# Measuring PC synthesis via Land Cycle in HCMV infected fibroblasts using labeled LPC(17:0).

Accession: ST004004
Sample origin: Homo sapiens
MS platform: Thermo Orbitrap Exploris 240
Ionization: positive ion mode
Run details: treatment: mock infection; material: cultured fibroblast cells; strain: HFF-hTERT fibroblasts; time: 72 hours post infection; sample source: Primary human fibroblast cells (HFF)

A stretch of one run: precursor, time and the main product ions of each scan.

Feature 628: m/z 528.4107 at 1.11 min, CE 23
70.8838  861
79.0083  967
301.8968  999
310.7525  979
373.3092  964
486.5047  913

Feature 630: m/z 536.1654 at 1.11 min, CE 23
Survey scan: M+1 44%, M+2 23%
64.0501  189
229.2780  174
281.0512  199
294.8628  190
299.0615  999
415.0368  232
503.1060  329

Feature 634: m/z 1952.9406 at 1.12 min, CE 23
281.0206  794
317.1990  818
352.5242  937
373.6025  765
464.4644  770
468.2782  807
510.6276  999
1218.3063  986

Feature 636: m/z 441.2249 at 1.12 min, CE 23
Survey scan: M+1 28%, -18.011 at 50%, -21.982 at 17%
126.0730  43
139.9837  36
212.7876  34
355.9670  38
358.7250  43
441.2246  999

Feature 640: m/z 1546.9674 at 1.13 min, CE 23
152.1815  503
154.2134  514
202.0889  999
207.0508  729
255.5538  698
264.5781  663
286.4937  563
353.8585  660
376.3275  645
476.9641  636
542.2806  564

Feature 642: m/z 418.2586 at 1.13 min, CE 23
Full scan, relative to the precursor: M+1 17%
50.1609  999
51.2565  858
58.6052  844
61.5728  888
92.4555  846
99.7188  938
117.6757  957
191.1252  905

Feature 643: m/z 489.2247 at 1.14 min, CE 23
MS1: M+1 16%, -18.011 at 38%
81.9776  58
85.0416  67
259.3244  62
326.9134  67
365.4189  72
374.1336  65
400.9848  80
431.3376  63
489.2251  999

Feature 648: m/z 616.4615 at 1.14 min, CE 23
88.9779  973
101.0189  742
103.0611  799
121.1211  923
122.0191  810
141.0016  890
149.1017  772
198.2001  874
212.9682  750
239.1650  999
299.7229  904

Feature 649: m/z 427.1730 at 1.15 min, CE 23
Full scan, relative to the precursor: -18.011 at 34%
65.9301  160
125.8655  178
130.1709  166
155.0664  182
178.0532  163
261.7945  156
427.1719  999

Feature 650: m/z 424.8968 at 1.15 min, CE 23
74.9684  999
74.9716  789
153.9910  863
382.0505  851

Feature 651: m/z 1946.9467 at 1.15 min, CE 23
173.9006  659
175.6313  695
208.3579  801
216.4162  805
217.6394  636
325.6426  804
343.8081  773
346.4477  757
362.4696  792
398.5251  680
467.0368  763
545.7646  696
560.0851  779
1166.5759  790
1291.7782  760
1751.1486  999
1853.8534  780

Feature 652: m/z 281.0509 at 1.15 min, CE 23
51.0067  306
54.0606  320
81.9594  372
231.2458  337
281.0508  999

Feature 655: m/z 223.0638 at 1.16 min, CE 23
49.9778  145
118.0236  135
119.0769  137
125.0070  127
223.0636  999

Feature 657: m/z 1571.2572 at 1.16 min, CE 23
190.5714  895
199.9046  871
234.6906  909
399.7643  791
427.1150  862
452.6704  826
457.0087  894
474.3822  934
630.7855  999
965.4343  959

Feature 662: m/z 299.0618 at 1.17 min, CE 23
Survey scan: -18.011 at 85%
72.0517  999
156.0671  869
187.0323  961

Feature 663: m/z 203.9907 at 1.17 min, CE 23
63.0831  111
75.9852  151
203.9908  999

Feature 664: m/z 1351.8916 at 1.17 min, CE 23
209.9150  932
217.9756  850
225.1097  921
253.2125  750
317.3179  922
373.3073  859
523.6122  809
758.6334  870
802.7651  939
1271.8618  999

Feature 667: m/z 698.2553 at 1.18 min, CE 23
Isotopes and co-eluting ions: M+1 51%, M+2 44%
102.8632  815
110.0272  879
131.9726  877
134.9306  918
286.3397  999

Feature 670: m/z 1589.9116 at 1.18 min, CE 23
202.0890  999
244.3519  523
335.0320  531
463.8292  633
536.7274  619
1219.1372  592
1236.3995  600

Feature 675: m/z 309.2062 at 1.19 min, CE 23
51.4097  836
57.7243  777
58.5822  762
64.2239  832
133.1961  803
205.0244  999
231.6853  729
252.3096  978
256.9668  843

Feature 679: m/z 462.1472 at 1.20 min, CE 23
50.2252  819
52.6550  885
57.8711  785
61.4420  999
79.1663  828
90.0383  807
141.2844  855
158.6672  874
159.3268  796
316.3157  880
435.2792  919

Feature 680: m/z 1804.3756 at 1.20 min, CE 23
188.9630  550
202.0657  999
316.4352  490
337.6274  532
367.3860  542
394.7014  585
411.5158  493
544.7869  593
611.1641  645
1114.3807  714

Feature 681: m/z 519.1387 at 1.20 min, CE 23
63.0299  445
102.9043  427
137.8913  445
238.9438  492
299.0617  999
312.3078  448

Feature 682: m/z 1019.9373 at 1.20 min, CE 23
226.1074  908
343.0127  838
357.0821  820
369.6853  947
395.0656  817
599.1575  973
928.7993  999

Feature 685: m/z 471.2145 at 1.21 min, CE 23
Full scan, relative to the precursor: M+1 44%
100.9855  186
202.0655  422
375.0998  218
471.2136  999

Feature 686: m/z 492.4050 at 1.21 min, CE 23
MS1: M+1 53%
62.9851  984
98.0585  908
98.9081  999
108.9759  874
193.2476  960
271.7319  968

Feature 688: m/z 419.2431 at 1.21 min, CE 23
50.6779  907
60.5629  679
64.7818  755
70.5842  695
78.5876  736
80.3464  761
88.4525  706
93.0514  703
101.6079  750
108.1652  812
121.2443  760
131.2747  742
139.1972  817
227.7275  999
301.7726  811
367.8821  799

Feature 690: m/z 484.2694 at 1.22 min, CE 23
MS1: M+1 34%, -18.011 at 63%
80.1017  442
111.8469  373
112.8705  344
130.8344  425
165.9940  416
210.1532  338
234.8447  434
404.1919  348
484.2746  999

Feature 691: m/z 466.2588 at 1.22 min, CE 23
88.9783  999
96.4398  765
100.6796  711
113.1429  822
116.3000  716
118.7600  672
126.0350  704
139.2336  638
145.2144  700
179.5846  633

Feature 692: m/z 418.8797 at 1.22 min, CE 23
93.8573  411
119.1176  454
202.0656  999
291.1654  461
369.2719  450
